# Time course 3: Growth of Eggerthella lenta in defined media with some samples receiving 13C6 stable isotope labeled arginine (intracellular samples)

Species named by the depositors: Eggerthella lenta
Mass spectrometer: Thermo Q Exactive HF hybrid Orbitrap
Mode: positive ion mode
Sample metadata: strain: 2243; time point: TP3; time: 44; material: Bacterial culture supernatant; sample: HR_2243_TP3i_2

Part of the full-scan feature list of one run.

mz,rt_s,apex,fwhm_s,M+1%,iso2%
130.159,482,6.7e4,7,-,-
132.105,482,6.1e4,6,-,-
223.150,482,6.6e5,2,-,-
214.067,482,2.2e5,15,-,-
134.019,482,7.4e4,3,-,-
211.963,482,7.2e4,2,-,-
217.129,482,6.9e4,2,-,-
170.129,482,6.5e4,40,-,-
213.213,484,1.3e5,13,-,-
88.076,484,1.8e5,5,-,-
214.116,484,1.7e5,9,-,-
159.969,484,1.2e5,18,-,-
216.073,484,5.0e4,6,-,-
198.177,485,2.3e5,6,-,-
216.081,485,1.1e5,9,-,-
197.168,485,8.7e4,28,-,-
147.077,485,7.3e4,3,-,-
140.997,485,5.4e4,2,-,-
200.075,485,5.1e4,13,-,-
214.040,485,4.9e4,5,-,-
196.180,485,1.6e5,14,-,-
97.040,486,4.4e4,54,-,-
196.121,487,6.0e4,5,-,-
87.092,487,5.4e5,10,-,-
214.144,487,1.8e5,3,-,-
215.081,487,7.4e4,3,-,-
158.020,487,5.8e4,12,-,-
106.050,487,4.9e4,8,-,-
77.039,488,7.1e5,11,7,-
60.045,489,3.0e5,18,-,-
88.076,489,1.9e5,3,-,-
158.035,489,5.2e4,19,-,-
214.137,489,5.0e4,9,-,-
198.182,489,1.5e5,3,-,-
214.064,490,1.7e5,4,-,-
214.119,490,1.1e5,4,-,-
119.086,490,5.3e4,7,-,-
215.105,490,1.2e5,4,-,-
199.131,490,6.0e4,4,-,-
195.123,490,5.3e4,32,-,-
241.101,491,7.4e5,9,15,-
129.102,491,2.8e5,5,-,-
146.027,491,2.4e5,5,-,-
214.145,491,2.3e5,9,-,-
129.066,491,1.3e5,3,-,-
205.089,491,9.5e4,6,-,-
196.119,491,6.0e4,35,-,-
132.066,491,5.4e4,5,-,-
100.022,491,5.1e4,4,-,-
133.105,491,4.1e5,116,-,-
70.065,491,3.5e5,6,-,-
434.084,491,2.9e5,5,20,36
411.094,491,2.7e5,4,-,-
293.043,491,2.5e5,5,-,-
175.108,491,2.4e5,4,-,-
189.123,491,2.4e5,4,-,-
163.054,491,1.9e5,4,-,-
249.017,491,1.9e5,5,-,-
114.066,491,1.8e5,64,-,-
293.118,491,1.7e5,3,-,-
128.118,491,1.6e5,49,-,-
138.114,491,1.6e5,7,-,-
315.025,491,1.4e5,7,-,-
125.108,491,1.0e5,75,-,-
142.948,491,1.0e5,45,-,-
183.108,491,8.8e4,6,-,-
103.052,491,7.2e4,4,-,-
164.136,491,6.7e4,43,-,-
139.050,491,6.1e4,12,-,-
156.077,491,5.9e4,5,-,-
214.051,491,5.7e4,8,-,-
292.035,491,5.5e4,3,-,-
248.009,491,5.4e4,4,-,-
147.022,491,4.8e4,5,-,-
106.050,491,4.5e4,7,-,-
84.044,492,4.7e5,4,-,-
304.036,492,3.4e5,3,-,-
412.102,492,3.0e5,4,18,43
204.991,492,1.3e5,5,-,-
202.106,492,1.3e5,3,-,-
433.076,492,1.3e5,4,-,-
333.149,492,1.1e5,3,-,-
456.066,492,9.4e4,5,-,-
95.060,492,5.1e4,6,-,-
182.123,492,4.9e4,4,-,-
112.087,493,2.4e5,4,-,-
120.436,493,6.2e4,3,-,-
607.061,493,5.3e4,4,-,-
195.123,493,5.0e4,26,-,-
228.232,493,4.8e4,27,-,-
585.080,493,4.6e4,4,-,-
214.147,493,3.2e5,19,12,-
182.082,493,1.0e5,7,-,-
214.978,493,8.3e4,6,-,-
196.153,493,6.6e4,18,-,-
158.097,493,6.4e4,45,-,-
391.020,493,5.7e4,5,-,-
416.098,493,5.3e4,3,-,-
304.958,493,4.9e4,9,-,-
190.123,493,4.4e4,59,-,-
115.087,494,7.0e5,17,-,-
164.030,494,5.0e5,9,-,-
120.081,494,3.5e5,31,-,-
214.112,494,2.7e5,7,-,-
130.086,494,2.2e5,66,-,-
203.114,494,2.2e5,3,-,-
121.088,494,1.3e5,3,-,-
120.075,494,1.0e5,4,-,-
214.123,494,7.8e4,14,-,-
173.092,494,7.7e4,2,-,-
419.316,494,7.2e4,60,-,-
91.054,494,6.5e4,13,-,-
293.944,494,5.5e4,9,-,-
159.027,494,4.8e4,8,-,-
122.081,494,2.8e5,8,-,-
88.076,494,2.2e5,30,-,-
214.150,494,1.7e5,4,22,-
184.072,494,9.2e4,4,-,-
181.139,494,7.4e4,6,-,-
150.113,494,5.7e4,9,-,-
540.331,494,5.0e4,12,-,-
233.107,496,2.8e5,8,-,-
95.049,496,2.6e5,8,-,-
105.045,496,1.9e5,15,-,-
219.991,496,1.2e5,8,-,-
237.121,496,6.0e4,6,-,-
87.092,496,5.0e5,3,-,-
241.972,496,8.6e4,9,-,-
148.043,496,5.4e4,2,-,-
78.042,496,4.7e4,3,-,-
161.092,497,4.2e5,3,-,-
214.070,497,3.4e5,10,-,-
162.096,497,2.6e5,3,-,-
196.180,497,1.8e5,9,-,-
158.035,497,4.6e4,10,-,-
132.108,497,4.6e4,8,-,-
165.064,497,4.5e4,7,-,-
90.055,498,4.1e5,3,-,-
140.143,498,1.3e5,3,-,-
231.103,498,8.1e4,62,-,-
196.220,498,6.6e4,29,-,-
161.129,498,6.3e4,4,-,-
158.167,498,4.9e4,3,-,-
76.039,498,1.6e5,3,-,-
78.042,499,5.7e4,8,-,-
240.119,499,5.0e4,6,-,-
118.089,499,4.9e4,9,-,-
223.150,499,4.1e5,3,-,-
76.039,499,3.7e5,2,-,-
214.150,499,1.6e5,3,-,-
251.181,499,1.3e5,4,-,-
222.146,499,8.4e4,3,-,-
214.054,499,7.0e4,10,-,-
250.178,499,4.9e4,28,-,-
175.108,500,2.2e5,3,17,-
162.114,500,1.3e5,3,-,-
179.121,500,1.3e5,3,-,-
61.040,500,1.2e5,15,-,-
197.947,500,9.3e4,4,-,-
196.184,500,7.4e4,16,-,-
163.098,500,6.7e4,2,-,-
90.055,501,4.7e5,3,-,-
120.003,501,7.7e4,4,-,-
119.086,501,7.1e4,4,-,-
142.098,501,5.2e4,11,-,-
158.081,501,4.6e4,3,-,-
87.092,501,4.7e5,8,-,-
95.049,501,2.7e5,13,-,-
247.129,501,1.2e5,3,-,-
157.084,501,6.6e4,15,-,-
128.107,501,4.6e4,13,-,-
196.166,502,3.8e5,8,23,-
60.045,502,3.1e5,8,-,-
198.181,502,1.9e5,8,-,-
231.111,502,1.5e5,8,-,-
100.112,502,1.5e5,16,-,-
64.016,502,8.7e4,18,-,-
196.186,502,5.9e4,3,-,-
214.972,503,1.7e5,11,-,-
90.977,503,7.0e4,11,-,-
196.118,503,5.6e4,8,-,-
343.212,503,4.4e4,36,-,-
70.065,504,2.5e5,6,-,-
186.981,504,8.6e4,31,-,-
327.032,505,7.8e4,4,-,-
319.114,506,5.2e5,3,-,-
320.117,506,4.1e5,3,31,-
214.035,506,2.9e5,18,-,-
198.177,506,2.6e5,17,-,-
341.096,506,2.3e5,3,-,-
192.138,506,1.8e5,61,-,-
342.099,506,1.6e5,3,-,-
363.078,506,4.3e4,3,-,-
107.967,506,5.3e4,11,-,-
103.956,506,5.2e4,6,-,-
288.197,506,4.6e4,16,-,-
199.975,508,5.0e4,15,-,-
106.050,508,4.9e4,5,-,-
494.812,508,1.5e5,21,19,-
113.964,508,1.0e5,30,-,-
